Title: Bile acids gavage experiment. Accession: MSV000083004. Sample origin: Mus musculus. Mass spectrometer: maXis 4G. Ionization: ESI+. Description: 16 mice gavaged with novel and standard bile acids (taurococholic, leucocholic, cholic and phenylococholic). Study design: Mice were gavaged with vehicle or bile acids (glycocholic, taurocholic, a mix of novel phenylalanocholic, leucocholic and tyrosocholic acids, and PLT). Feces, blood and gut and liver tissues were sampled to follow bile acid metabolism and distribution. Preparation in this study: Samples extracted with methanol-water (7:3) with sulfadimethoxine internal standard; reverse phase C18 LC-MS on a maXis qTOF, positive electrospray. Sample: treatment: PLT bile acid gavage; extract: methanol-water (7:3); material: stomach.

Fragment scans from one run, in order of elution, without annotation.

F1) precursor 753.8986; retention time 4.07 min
86.1022; 144 | 120.0869; 129 | 129.1058; 97 | 130.0536; 147 | 147.0801; 403 | 191.1055; 72 | 197.1279; 99 | 198.1222; 85 | 217.1313; 122 | 245.1302; 91 | 257.1243; 96 | 258.1060; 179 | 275.1320; 255 | 292.1261; 151 | 313.1488; 92 | 328.2199; 587 | 329.2278; 144 | 339.2021; 103 | 343.1945; 102 | 353.1813; 70 | 392.1894; 68 | 428.2441; 123 | 438.1930; 204 | 442.2644; 263 | 456.2822; 86 | 471.2562; 86 | 525.2952; 70 | 526.3136; 77 | 536.2494; 157 | 625.3612; 83 | 682.3205; 999 | 683.3248; 510 | 684.3151; 143 | 712.3853; 214 | 713.4003; 118 | 720.4296; 69

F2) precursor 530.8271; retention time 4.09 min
86.1014; 272 | 101.0755; 108 | 110.0778; 285 | 120.0869; 73 | 129.1032; 72 | 131.1196; 480 | 136.0757; 72 | 156.0779; 95 | 183.1518; 134 | 184.0706; 83 | 197.1315; 93 | 207.0714; 95 | 208.0975; 166 | 209.0957; 75 | 211.1405; 160 | 214.1542; 299 | 225.1216; 308 | 237.1369; 109 | 240.0977; 226 | 242.1492; 784 | 243.1530; 91 | 251.1501; 138 | 257.1255; 173 | 259.1779; 78 | 269.1597; 999 | 270.1654; 191 | 310.2104; 71 | 322.1778; 92 | 353.1787; 119 | 368.2282; 164 | 370.2048; 398 | 419.2683; 70 | 424.2983; 69 | 447.2679; 105 | 465.2887; 72 | 483.2888; 144

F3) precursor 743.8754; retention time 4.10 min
120.0860; 100 | 147.0794; 97 | 166.0852; 160 | 201.1239; 141 | 205.0986; 109 | 208.0624; 141 | 216.0958; 112 | 242.1513; 144 | 243.1082; 400 | 245.0897; 101 | 258.1302; 101 | 260.1613; 241 | 272.1364; 98 | 300.1893; 108 | 308.1613; 110 | 331.1895; 103 | 340.1499; 99 | 344.1517; 159 | 353.1809; 131 | 357.1790; 184 | 360.1716; 114 | 374.2079; 182 | 376.1942; 222 | 387.1351; 120 | 390.2172; 99 | 392.1762; 112 | 415.2281; 124 | 487.1732; 101 | 487.2224; 286 | 488.2340; 179 | 519.2642; 113 | 601.3040; 141 | 618.3226; 999 | 619.3246; 445 | 620.3314; 119 | 641.2992; 107

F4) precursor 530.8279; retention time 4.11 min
86.1013; 253 | 101.0748; 53 | 110.0748; 262 | 131.1202; 388 | 183.1489; 80 | 197.1278; 90 | 208.0961; 97 | 211.1437; 136 | 214.1558; 224 | 225.1233; 268 | 226.1250; 49 | 237.1331; 99 | 240.0967; 98 | 242.1490; 907 | 243.1524; 111 | 251.1503; 105 | 257.1230; 99 | 269.1591; 999 | 270.1638; 110 | 289.6866; 70 | 310.2108; 110 | 322.1749; 54 | 339.2034; 51 | 353.1809; 117 | 368.2260; 230 | 369.2322; 43 | 370.2069; 335 | 371.2100; 46 | 378.2094; 53 | 419.2704; 56 | 435.2602; 48 | 447.2670; 132 | 465.2783; 67 | 481.3088; 50 | 483.2875; 47 | 530.8271; 44

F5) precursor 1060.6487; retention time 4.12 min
105.0647; 75 | 120.0858; 104 | 146.0945; 78 | 192.0543; 78 | 198.1202; 103 | 204.0889; 101 | 207.0583; 88 | 213.1707; 75 | 225.0967; 69 | 226.1150; 343 | 229.1497; 104 | 230.1111; 66 | 243.1524; 69 | 244.1439; 82 | 257.1271; 83 | 313.1482; 76 | 335.0913; 69 | 339.1991; 66 | 354.1756; 748 | 355.1766; 185 | 369.1168; 75 | 372.1822; 123 | 391.1937; 75 | 429.2608; 76 | 451.2199; 88 | 468.2750; 85 | 505.2471; 174 | 578.3959; 67 | 579.2950; 88 | 583.2994; 85 | 595.3268; 101 | 598.3045; 122 | 599.3158; 98 | 695.3349; 74 | 707.3461; 135 | 1060.6465; 999

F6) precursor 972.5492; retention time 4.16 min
120.0817; 34 | 217.1322; 45 | 226.1199; 119 | 242.1476; 34 | 245.1305; 58 | 246.1465; 43 | 257.1219; 104 | 325.1827; 39 | 344.1941; 158 | 345.1942; 55 | 353.1810; 133 | 354.1777; 135 | 355.1647; 34 | 370.2049; 153 | 371.2047; 58 | 438.2671; 37 | 455.3008; 43 | 465.2860; 83 | 466.2667; 108 | 467.2644; 35 | 483.2881; 324 | 484.2880; 100 | 490.2658; 999 | 491.2682; 346 | 492.2722; 67 | 603.3416; 92 | 710.3849; 43 | 713.3984; 38 | 716.4337; 47 | 727.4132; 37 | 768.4507; 36 | 826.4830; 107 | 827.4772; 49 | 955.5455; 47 | 970.5679; 48 | 972.5532; 699

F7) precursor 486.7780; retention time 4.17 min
86.1015; 100 | 101.0752; 69 | 102.0568; 50 | 120.0806; 96 | 129.1060; 73 | 130.0530; 612 | 131.0579; 48 | 147.0789; 999 | 174.1328; 51 | 177.0554; 171 | 199.1776; 91 | 217.1355; 180 | 226.1216; 48 | 239.1162; 104 | 240.0972; 313 | 245.1299; 260 | 246.1425; 336 | 247.1472; 47 | 257.1236; 342 | 258.1177; 51 | 263.1379; 822 | 309.1819; 57 | 325.1809; 76 | 344.1950; 81 | 352.1936; 174 | 353.1819; 419 | 354.1791; 78 | 358.2139; 68 | 370.2070; 519 | 371.2098; 62 | 465.2827; 245 | 466.2739; 127 | 467.2635; 57 | 472.2480; 79 | 483.2929; 235 | 484.3005; 67

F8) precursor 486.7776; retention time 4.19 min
101.0752; 98 | 120.0825; 144 | 129.1069; 84 | 130.0538; 938 | 146.0923; 118 | 147.0455; 60 | 147.0777; 999 | 148.0852; 60 | 173.1277; 100 | 177.0565; 435 | 178.0564; 81 | 186.1272; 67 | 217.1324; 229 | 229.1265; 80 | 239.1125; 250 | 240.1013; 264 | 242.1472; 112 | 243.1352; 73 | 245.1261; 243 | 246.1452; 194 | 257.1252; 392 | 263.1383; 756 | 309.1873; 68 | 325.1947; 100 | 352.1947; 278 | 353.1829; 249 | 354.1755; 94 | 358.1771; 70 | 370.2064; 521 | 371.2126; 76 | 465.2851; 145 | 466.2690; 104 | 467.2653; 81 | 472.2481; 67 | 474.2855; 83 | 483.2883; 371

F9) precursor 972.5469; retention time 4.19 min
120.0844; 30 | 187.1108; 31 | 198.1238; 38 | 217.1326; 36 | 226.1196; 146 | 242.1556; 33 | 245.1299; 120 | 257.1231; 78 | 344.1962; 93 | 352.1990; 37 | 353.1843; 106 | 354.1791; 140 | 370.2069; 190 | 407.1895; 60 | 408.1857; 35 | 438.2704; 44 | 465.2742; 42 | 466.2693; 99 | 472.2541; 32 | 483.2935; 209 | 484.2919; 82 | 490.2659; 999 | 491.2671; 244 | 492.2708; 62 | 603.3398; 32 | 603.3630; 35 | 611.3567; 30 | 727.4100; 39 | 826.4816; 104 | 827.4888; 49 | 954.5568; 44 | 955.5355; 32 | 972.5524; 426

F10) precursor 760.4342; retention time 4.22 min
86.1023; 95 | 131.1228; 64 | 169.1355; 62 | 177.0608; 84 | 187.0571; 52 | 187.1087; 74 | 201.1246; 999 | 202.1272; 179 | 203.1315; 62 | 215.1648; 62 | 217.1330; 83 | 225.1187; 88 | 242.1512; 311 | 257.1187; 94 | 314.2061; 68 | 334.0804; 58 | 354.1836; 56 | 355.1744; 55 | 355.2481; 59 | 370.2024; 180 | 371.2118; 69 | 441.1991; 76 | 442.2155; 52 | 460.2231; 72 | 463.1900; 85 | 481.2348; 51 | 483.2826; 60 | 498.2641; 151 | 500.2476; 90 | 573.2910; 106 | 574.3044; 80 | 611.3568; 164 | 612.3521; 60 | 739.4094; 88 | 740.4091; 102 | 741.4104; 72

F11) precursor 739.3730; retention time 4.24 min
86.0991; 54 | 101.0747; 46 | 213.1624; 33 | 216.0978; 88 | 217.1320; 47 | 229.1217; 41 | 242.1494; 120 | 243.1135; 90 | 257.1237; 88 | 260.1575; 92 | 261.1641; 48 | 344.1592; 128 | 357.1726; 56 | 359.1691; 119 | 368.1548; 49 | 374.2016; 118 | 376.1966; 40 | 385.1793; 56 | 472.2109; 114 | 473.2127; 67 | 487.2289; 220 | 521.2636; 53 | 573.3198; 37 | 600.2808; 92 | 601.2921; 158 | 618.3212; 999 | 619.3235; 248 | 620.3157; 64 | 621.3350; 44 | 695.2699; 47 | 699.2922; 34 | 719.3701; 36 | 730.3217; 46 | 731.4028; 139 | 732.3835; 72 | 733.4107; 52

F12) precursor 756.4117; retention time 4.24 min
86.1031; 100 | 126.0212; 99 | 145.0647; 79 | 162.0569; 93 | 187.1140; 101 | 201.1234; 999 | 202.1255; 281 | 211.1400; 70 | 213.1252; 144 | 214.1280; 89 | 234.1072; 129 | 243.1372; 130 | 270.1056; 78 | 280.1621; 76 | 298.1764; 137 | 300.1855; 73 | 310.2110; 137 | 356.2039; 77 | 411.1734; 76 | 415.1237; 75 | 460.2177; 95 | 468.2423; 73 | 480.2853; 89 | 524.3422; 118 | 525.3527; 146 | 526.3270; 284 | 527.3134; 85 | 573.3013; 101 | 610.3284; 84 | 618.3036; 94 | 627.3728; 71 | 739.4066; 346 | 740.4148; 101 | 752.4724; 120 | 752.5074; 99 | 753.4879; 159

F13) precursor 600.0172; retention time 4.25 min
86.1042; 281 | 110.0754; 498 | 111.0775; 98 | 129.0644; 92 | 131.1205; 547 | 136.0746; 113 | 147.0772; 103 | 169.1358; 136 | 182.0829; 104 | 199.1790; 99 | 201.1206; 155 | 208.0954; 119 | 209.1386; 98 | 211.1452; 166 | 213.1199; 118 | 213.1618; 112 | 214.1608; 138 | 225.1203; 296 | 226.1219; 110 | 237.1352; 134 | 240.0993; 140 | 242.1498; 999 | 243.1347; 257 | 257.1203; 154 | 269.1114; 128 | 269.1590; 909 | 270.1639; 231 | 357.1392; 118 | 368.2312; 221 | 370.1978; 96 | 371.1903; 110 | 412.2078; 94 | 481.2467; 96 | 482.2371; 99 | 487.2647; 100 | 578.3671; 195

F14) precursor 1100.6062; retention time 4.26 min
101.0689; 74 | 177.0546; 64 | 186.0850; 87 | 213.1265; 65 | 217.1318; 98 | 226.1188; 262 | 245.1268; 102 | 257.1263; 192 | 327.1528; 70 | 334.0880; 85 | 353.1810; 69 | 354.1732; 346 | 355.1667; 110 | 359.1756; 70 | 367.1559; 65 | 370.1958; 77 | 373.2631; 69 | 407.1944; 78 | 451.2266; 85 | 462.2640; 112 | 480.2725; 223 | 481.2798; 65 | 482.2362; 95 | 483.2860; 162 | 487.2296; 74 | 501.2446; 72 | 598.2773; 78 | 618.3232; 999 | 619.3226; 417 | 620.3292; 82 | 731.4214; 163 | 769.4822; 69 | 951.4460; 74 | 998.8676; 91 | 1083.5876; 79 | 1100.6122; 906

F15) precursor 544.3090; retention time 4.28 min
84.0832; 46 | 86.1021; 135 | 101.0786; 50 | 120.0835; 124 | 154.1606; 58 | 159.0988; 73 | 185.1346; 51 | 199.1815; 51 | 201.1215; 63 | 211.1475; 71 | 217.1342; 227 | 218.1350; 117 | 227.1770; 55 | 228.1755; 54 | 240.1006; 47 | 242.1470; 109 | 243.1070; 45 | 245.1304; 93 | 257.1239; 120 | 263.1403; 999 | 264.1378; 98 | 267.1328; 88 | 325.1969; 51 | 340.2623; 50 | 353.1848; 43 | 359.1746; 58 | 364.1828; 115 | 368.1466; 62 | 370.2032; 47 | 371.2086; 53 | 384.1950; 43 | 466.2668; 58 | 469.2057; 44 | 471.2582; 76 | 489.2819; 43 | 498.2636; 135

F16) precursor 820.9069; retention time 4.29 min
86.0999; 94 | 177.0552; 87 | 192.0628; 60 | 226.1169; 87 | 227.1764; 63 | 235.1494; 93 | 242.1496; 70 | 243.1402; 64 | 245.1262; 88 | 257.1241; 88 | 260.1586; 238 | 261.1596; 60 | 359.1677; 110 | 374.2025; 250 | 376.1872; 91 | 411.1907; 756 | 412.1966; 175 | 479.2097; 169 | 480.2178; 58 | 480.2737; 118 | 481.2788; 78 | 487.2352; 146 | 538.2686; 88 | 601.2939; 264 | 602.2892; 57 | 618.2556; 130 | 618.3230; 999 | 619.3343; 323 | 620.3329; 73 | 635.2790; 113 | 636.2802; 105 | 701.2618; 58 | 731.4105; 120 | 732.4079; 60 | 817.4831; 63 | 818.4740; 206

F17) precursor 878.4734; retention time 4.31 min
120.0818; 37 | 217.1348; 45 | 233.1638; 46 | 243.1097; 138 | 243.1438; 32 | 245.1274; 78 | 260.1596; 37 | 261.1576; 32 | 354.1721; 94 | 357.1772; 70 | 358.2165; 37 | 359.1723; 184 | 360.1756; 56 | 374.2008; 145 | 375.2026; 42 | 376.1970; 81 | 441.2020; 59 | 480.2775; 56 | 481.2779; 44 | 487.2256; 121 | 488.2295; 59 | 501.2514; 53 | 505.2458; 62 | 506.2396; 34 | 601.2958; 68 | 602.3008; 88 | 614.3266; 128 | 615.3348; 83 | 618.3221; 999 | 619.3271; 472 | 620.3254; 93 | 731.3863; 49 | 747.3859; 47 | 876.4791; 38 | 878.4767; 204

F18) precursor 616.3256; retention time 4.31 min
101.0762; 106 | 115.0920; 95 | 198.1255; 115 | 217.1337; 178 | 226.1205; 391 | 227.1179; 88 | 242.1495; 229 | 243.1085; 349 | 243.1353; 288 | 245.1290; 185 | 260.1600; 309 | 263.1368; 93 | 276.1349; 98 | 278.1138; 90 | 339.1630; 220 | 354.1756; 838 | 355.1784; 121 | 357.1753; 163 | 358.1746; 88 | 359.1700; 425 | 374.1997; 228 | 376.2001; 207 | 389.2189; 152 | 470.2058; 160 | 473.2478; 180 | 487.2261; 267 | 488.2466; 87 | 501.2453; 679 | 502.2492; 169 | 503.2935; 104 | 584.2745; 92 | 586.3304; 219 | 597.3064; 106 | 601.2961; 200 | 602.3034; 98 | 614.3289; 999

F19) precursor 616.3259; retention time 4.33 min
132.0797; 118 | 198.1256; 138 | 217.1325; 160 | 226.0839; 153 | 226.1206; 629 | 242.1505; 370 | 243.1091; 433 | 243.1374; 398 | 245.1277; 241 | 260.1609; 350 | 276.1315; 105 | 277.1163; 90 | 339.1669; 231 | 354.1733; 764 | 355.1746; 156 | 356.1917; 140 | 357.1780; 193 | 359.1704; 530 | 360.1710; 147 | 374.2004; 251 | 376.1966; 334 | 389.2183; 131 | 390.1703; 100 | 471.2044; 96 | 473.2529; 191 | 487.2284; 329 | 488.2284; 189 | 501.2444; 821 | 502.2505; 158 | 556.2737; 107 | 586.3312; 318 | 587.3316; 100 | 597.2966; 110 | 601.2977; 273 | 602.2877; 98 | 614.3297; 999

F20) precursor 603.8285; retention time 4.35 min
86.1016; 413 | 101.0749; 101 | 120.0836; 427 | 121.0883; 130 | 136.0778; 314 | 157.1370; 119 | 166.0883; 999 | 167.0912; 125 | 181.0987; 154 | 183.1488; 141 | 186.0886; 228 | 211.1225; 91 | 212.1493; 87 | 228.1375; 69 | 242.1484; 130 | 257.1210; 169 | 271.1766; 450 | 272.1758; 103 | 279.1698; 744 | 280.1717; 205 | 292.1277; 378 | 293.1351; 75 | 299.1664; 628 | 300.1694; 105 | 324.2232; 119 | 339.1995; 135 | 381.2462; 68 | 382.1650; 76 | 407.2647; 72 | 420.1867; 509 | 435.2626; 88 | 438.2684; 121 | 464.2528; 93 | 488.2574; 90 | 509.3051; 222 | 577.3351; 95

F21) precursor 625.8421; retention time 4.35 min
120.0852; 124 | 136.0768; 91 | 165.0570; 92 | 182.0818; 300 | 211.1473; 61 | 217.1329; 616 | 218.1343; 106 | 226.1179; 153 | 228.1327; 71 | 230.1115; 55 | 245.1274; 672 | 246.1317; 145 | 257.1257; 139 | 258.1143; 59 | 325.1820; 62 | 326.1801; 66 | 329.1494; 344 | 330.1535; 100 | 368.1593; 80 | 370.2030; 59 | 426.1984; 999 | 427.2053; 180 | 428.1992; 65 | 487.2289; 64 | 498.2704; 76 | 501.2445; 111 | 539.2876; 156 | 540.2739; 83 | 584.3352; 84 | 599.3118; 185 | 600.3218; 57 | 614.3365; 60 | 618.3115; 65 | 622.0244; 209 | 623.0341; 503 | 624.0275; 79

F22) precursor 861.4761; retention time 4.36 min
120.0866; 111 | 126.0240; 130 | 166.0884; 165 | 192.0674; 95 | 215.0821; 127 | 224.1068; 75 | 248.1170; 75 | 279.1723; 106 | 299.1734; 222 | 337.2602; 168 | 341.1496; 84 | 346.1542; 149 | 355.2569; 84 | 358.1724; 345 | 373.2778; 92 | 420.1847; 471 | 441.2017; 261 | 460.2240; 109 | 462.2679; 553 | 463.2637; 84 | 464.2526; 342 | 465.2515; 116 | 478.2558; 77 | 480.2728; 999 | 481.2792; 300 | 496.2736; 173 | 498.2822; 268 | 499.2837; 150 | 514.2867; 105 | 529.2909; 89 | 538.2576; 83 | 577.3378; 250 | 631.3312; 86 | 744.4058; 132 | 745.4197; 98 | 787.4985; 169

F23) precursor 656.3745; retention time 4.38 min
86.1010; 37 | 130.0704; 63 | 141.1035; 151 | 159.0906; 33 | 169.0994; 475 | 170.0964; 30 | 177.0636; 31 | 187.1065; 51 | 198.1301; 34 | 203.1369; 120 | 211.1446; 42 | 217.1351; 33 | 226.1175; 51 | 227.0820; 64 | 244.1073; 159 | 245.1035; 98 | 282.1797; 58 | 300.1894; 999 | 301.1982; 182 | 357.1881; 37 | 413.2846; 40 | 414.2749; 31 | 656.3795; 36

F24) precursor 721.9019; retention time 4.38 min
120.0832; 60 | 216.0934; 92 | 226.1697; 62 | 235.0957; 64 | 242.1474; 206 | 243.1361; 159 | 260.1589; 102 | 261.1345; 64 | 279.1567; 62 | 302.1392; 71 | 314.1378; 64 | 330.1637; 78 | 332.1625; 74 | 347.1865; 87 | 355.2270; 55 | 370.2108; 62 | 377.1888; 55 | 385.1796; 122 | 442.2066; 91 | 460.2192; 88 | 478.2497; 60 | 480.2704; 132 | 481.2336; 66 | 495.7842; 58 | 498.2565; 69 | 499.2783; 86 | 515.3152; 78 | 551.2570; 56 | 574.2648; 53 | 574.3082; 59 | 591.3133; 999 | 592.3134; 285 | 593.3242; 117 | 626.3182; 56 | 704.4033; 87 | 705.4052; 73

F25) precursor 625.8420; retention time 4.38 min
129.1048; 70 | 131.0856; 75 | 136.0753; 140 | 182.0801; 154 | 183.0899; 77 | 197.1285; 71 | 211.1436; 103 | 217.1380; 141 | 219.1019; 70 | 226.1373; 85 | 228.1384; 69 | 243.1081; 111 | 245.1278; 275 | 246.1388; 75 | 257.1223; 98 | 262.1082; 68 | 272.1266; 72 | 280.1417; 71 | 286.1609; 72 | 329.1479; 153 | 354.1781; 116 | 376.1957; 77 | 426.2012; 650 | 427.2205; 89 | 478.2231; 73 | 479.2473; 71 | 501.2501; 100 | 539.2925; 113 | 582.2858; 73 | 598.2709; 69 | 600.6526; 71 | 614.3234; 70 | 618.3184; 138 | 622.0289; 469 | 623.0322; 999 | 624.0272; 145

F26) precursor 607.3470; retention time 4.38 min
86.1027; 226 | 101.0765; 433 | 120.0845; 205 | 131.1217; 197 | 183.1498; 194 | 211.1481; 196 | 214.1552; 149 | 217.1337; 238 | 242.1479; 999 | 243.1090; 456 | 243.1261; 383 | 245.1850; 166 | 257.1225; 218 | 260.1593; 416 | 298.1776; 163 | 339.1652; 211 | 342.2357; 459 | 343.2397; 196 | 353.1742; 182 | 355.2322; 338 | 356.2356; 149 | 359.1712; 440 | 370.2051; 716 | 371.2062; 153 | 374.2035; 312 | 376.1953; 246 | 455.2966; 202 | 457.2416; 192 | 466.2668; 196 | 483.2883; 619 | 487.2173; 201 | 568.3793; 190 | 570.3168; 168 | 579.3445; 149 | 596.3752; 361 | 601.2919; 247

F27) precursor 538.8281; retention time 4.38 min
86.1011; 33 | 110.0736; 79 | 111.0780; 37 | 130.0658; 35 | 131.1168; 33 | 148.0061; 999 | 149.0090; 52 | 150.0089; 53 | 173.1303; 41 | 209.1426; 38 | 211.1477; 85 | 225.1214; 34 | 229.1540; 41 | 242.1495; 34 | 251.1603; 64 | 269.1590; 105 | 395.2531; 91 | 396.2427; 31 | 411.2479; 91 | 412.2475; 46 | 413.2608; 120 | 414.2679; 40 | 484.2472; 106 | 502.2592; 212 | 518.2642; 40 | 520.2606; 79

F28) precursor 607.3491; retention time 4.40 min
86.1016; 188 | 101.0748; 124 | 120.0839; 151 | 131.1188; 130 | 183.1523; 334 | 211.1450; 372 | 225.1237; 132 | 227.1781; 124 | 242.1486; 999 | 243.1100; 289 | 243.1348; 291 | 257.1221; 147 | 260.1638; 267 | 339.1620; 130 | 342.2376; 370 | 353.1815; 228 | 355.2335; 241 | 357.1714; 171 | 359.1679; 398 | 360.1653; 153 | 370.2067; 943 | 374.2020; 215 | 376.2013; 267 | 429.2547; 163 | 457.2320; 182 | 466.2693; 145 | 469.3126; 122 | 483.2869; 827 | 484.2899; 190 | 487.2230; 218 | 568.3749; 156 | 570.3215; 219 | 596.3743; 494 | 597.3748; 138 | 601.2963; 213 | 602.2984; 126

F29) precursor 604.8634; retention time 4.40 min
86.1020; 213 | 120.0854; 326 | 131.1194; 254 | 132.1053; 169 | 136.0771; 167 | 166.0905; 236 | 183.1498; 273 | 185.1261; 225 | 185.1661; 184 | 211.1443; 501 | 225.1179; 222 | 228.1342; 172 | 242.1498; 999 | 243.1082; 315 | 245.1308; 173 | 245.1847; 330 | 257.1292; 215 | 260.1645; 223 | 262.1579; 164 | 292.1284; 178 | 299.1747; 563 | 342.2371; 824 | 355.2278; 217 | 357.1678; 189 | 359.1706; 221 | 370.2072; 809 | 376.1916; 174 | 429.2489; 240 | 429.2661; 253 | 457.2425; 265 | 483.2901; 919 | 487.2261; 227 | 551.3599; 184 | 570.3214; 389 | 596.3715; 451 | 601.3089; 180

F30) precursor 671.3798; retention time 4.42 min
84.0836; 94 | 87.1052; 125 | 115.0935; 85 | 147.0817; 179 | 166.0877; 167 | 188.1132; 82 | 214.1551; 95 | 227.1744; 80 | 242.1490; 203 | 244.0939; 208 | 244.1200; 90 | 245.1240; 125 | 261.1186; 410 | 262.1212; 122 | 263.0976; 92 | 355.2323; 95 | 359.1708; 206 | 360.1359; 138 | 360.1749; 100 | 370.1934; 112 | 377.1830; 91 | 408.1898; 79 | 466.2597; 153 | 468.3000; 104 | 483.2885; 166 | 488.2117; 141 | 489.2000; 103 | 498.2702; 194 | 504.2841; 109 | 505.2397; 999 | 506.2513; 147 | 596.3624; 85 | 611.3558; 112 | 614.3289; 92 | 618.3138; 162 | 620.1860; 79

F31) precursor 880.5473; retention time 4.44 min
157.1010; 52 | 226.1211; 54 | 228.1700; 98 | 229.1538; 194 | 230.1539; 43 | 242.1476; 225 | 243.1481; 44 | 280.1656; 59 | 298.1737; 318 | 316.1849; 158 | 327.2405; 90 | 339.2031; 71 | 355.2345; 165 | 359.1684; 62 | 411.2533; 46 | 442.2767; 46 | 452.2811; 119 | 453.2852; 50 | 480.2770; 50 | 508.3142; 84 | 526.3195; 999 | 527.3229; 286 | 537.3782; 49 | 539.3158; 148 | 540.3134; 58 | 565.3685; 217 | 566.3805; 65 | 618.3215; 148 | 619.3127; 89 | 624.4090; 77 | 634.3943; 85 | 639.4066; 76 | 652.3984; 591 | 653.4050; 226 | 654.4019; 62 | 880.5484; 607

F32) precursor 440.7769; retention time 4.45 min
86.1030; 36 | 145.0302; 165 | 177.0553; 999 | 178.0595; 67 | 183.1514; 70 | 229.1541; 189 | 242.1485; 81 | 265.1544; 164 | 266.1553; 33 | 291.1412; 34 | 298.1740; 73

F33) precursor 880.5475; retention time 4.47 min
177.0526; 47 | 211.1415; 69 | 228.1740; 101 | 229.1541; 238 | 242.1530; 311 | 243.1081; 38 | 245.1299; 47 | 298.1754; 318 | 299.1693; 49 | 311.1644; 39 | 316.1844; 153 | 317.1881; 47 | 327.2361; 102 | 355.2315; 154 | 424.2547; 58 | 442.2670; 43 | 452.2858; 79 | 508.3138; 64 | 526.3224; 999 | 527.3234; 375 | 528.3204; 39 | 537.3741; 42 | 539.3154; 117 | 565.3657; 146 | 566.3714; 55 | 618.3175; 97 | 619.3264; 81 | 624.4016; 105 | 634.3917; 71 | 635.4045; 60 | 639.4111; 81 | 640.4088; 55 | 652.4035; 682 | 653.4064; 204 | 654.4069; 42 | 880.5496; 650

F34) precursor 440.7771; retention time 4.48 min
86.1009; 32 | 145.0326; 95 | 177.0560; 999 | 178.0594; 118 | 183.1493; 33 | 211.1442; 50 | 229.1554; 58 | 248.1284; 54 | 265.1535; 186 | 298.1762; 46

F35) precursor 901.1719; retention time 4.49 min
174.0610; 52 | 192.0662; 62 | 198.1248; 52 | 204.0813; 39 | 207.0638; 171 | 208.0691; 38 | 212.1124; 41 | 217.1315; 48 | 226.1164; 184 | 227.1121; 46 | 246.1452; 119 | 247.1488; 46 | 300.0801; 41 | 333.0816; 38 | 336.0991; 95 | 337.1131; 67 | 340.1665; 122 | 341.1460; 83 | 389.1698; 48 | 451.2341; 61 | 454.2231; 131 | 463.1617; 40 | 471.2530; 999 | 472.2582; 269 | 473.2427; 55 | 480.2743; 56 | 487.2377; 45 | 496.2616; 48 | 553.2838; 40 | 574.3521; 39 | 581.3010; 162 | 582.2905; 41 | 600.3333; 42 | 633.2349; 40 | 768.4427; 39 | 826.4699; 38

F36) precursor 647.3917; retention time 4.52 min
86.0993; 35 | 157.0996; 34 | 185.0914; 31 | 200.1048; 41 | 211.1439; 70 | 229.1539; 999 | 230.1555; 155 | 231.1654; 49 | 245.1324; 35 | 272.1645; 31 | 273.1467; 92 | 277.1507; 42 | 280.1684; 42 | 285.1932; 39 | 298.1731; 139 | 299.1777; 44 | 308.0891; 31 | 313.1810; 59 | 316.1829; 174 | 317.1246; 32 | 317.1838; 40 | 411.2593; 65 | 412.2599; 41 | 457.2722; 35 | 468.2298; 53 | 508.3044; 32 | 526.3215; 108 | 527.3198; 49 | 542.2886; 70 | 554.2225; 32 | 639.4165; 48 | 640.4061; 61

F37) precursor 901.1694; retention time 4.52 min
177.0526; 62 | 192.0633; 140 | 207.0685; 140 | 209.0758; 51 | 213.1260; 146 | 218.1435; 46 | 226.1180; 92 | 227.1189; 112 | 231.1682; 55 | 245.1223; 51 | 246.1453; 73 | 279.1038; 61 | 280.1664; 47 | 310.1318; 81 | 340.1577; 107 | 354.1603; 61 | 386.1837; 55 | 451.2260; 88 | 454.2259; 94 | 470.9687; 50 | 471.2520; 999 | 472.2542; 225 | 473.2481; 77 | 480.2828; 50 | 516.2928; 58 | 526.3291; 61 | 571.3205; 62 | 581.2874; 147 | 582.2973; 111 | 586.3188; 71 | 633.2571; 64 | 635.1143; 51 | 648.3985; 55 | 743.4078; 68 | 895.9266; 49 | 897.3582; 51

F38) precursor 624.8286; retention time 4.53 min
213.1228; 43 | 217.1310; 35 | 242.1500; 70 | 243.1114; 39 | 260.1640; 57 | 339.1659; 39 | 359.1694; 42 | 369.1787; 89 | 370.1749; 37 | 487.2410; 39 | 488.2517; 37 | 516.2473; 131 | 601.2950; 58 | 618.3261; 120 | 619.3279; 37 | 622.0289; 999 | 623.0288; 146

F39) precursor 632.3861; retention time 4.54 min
183.1520; 48 | 185.0933; 53 | 200.1037; 53 | 211.1460; 38 | 217.1319; 31 | 229.1546; 999 | 230.1579; 150 | 242.1525; 35 | 268.1616; 30 | 280.1656; 41 | 298.1740; 122 | 313.1872; 69 | 316.1848; 271 | 384.2238; 47 | 426.2005; 36 | 426.2732; 31 | 512.2838; 45 | 526.3210; 128 | 527.3230; 53 | 597.3741; 37 | 625.3635; 97 | 626.3722; 57

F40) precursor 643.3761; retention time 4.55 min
183.1507; 54 | 200.1018; 108 | 211.1400; 39 | 229.1537; 999 | 230.1573; 132 | 280.1625; 54 | 298.1733; 86 | 313.1859; 83 | 316.1846; 175 | 512.2825; 36 | 526.3223; 96 | 527.3257; 41 | 625.3656; 74 | 639.4041; 31
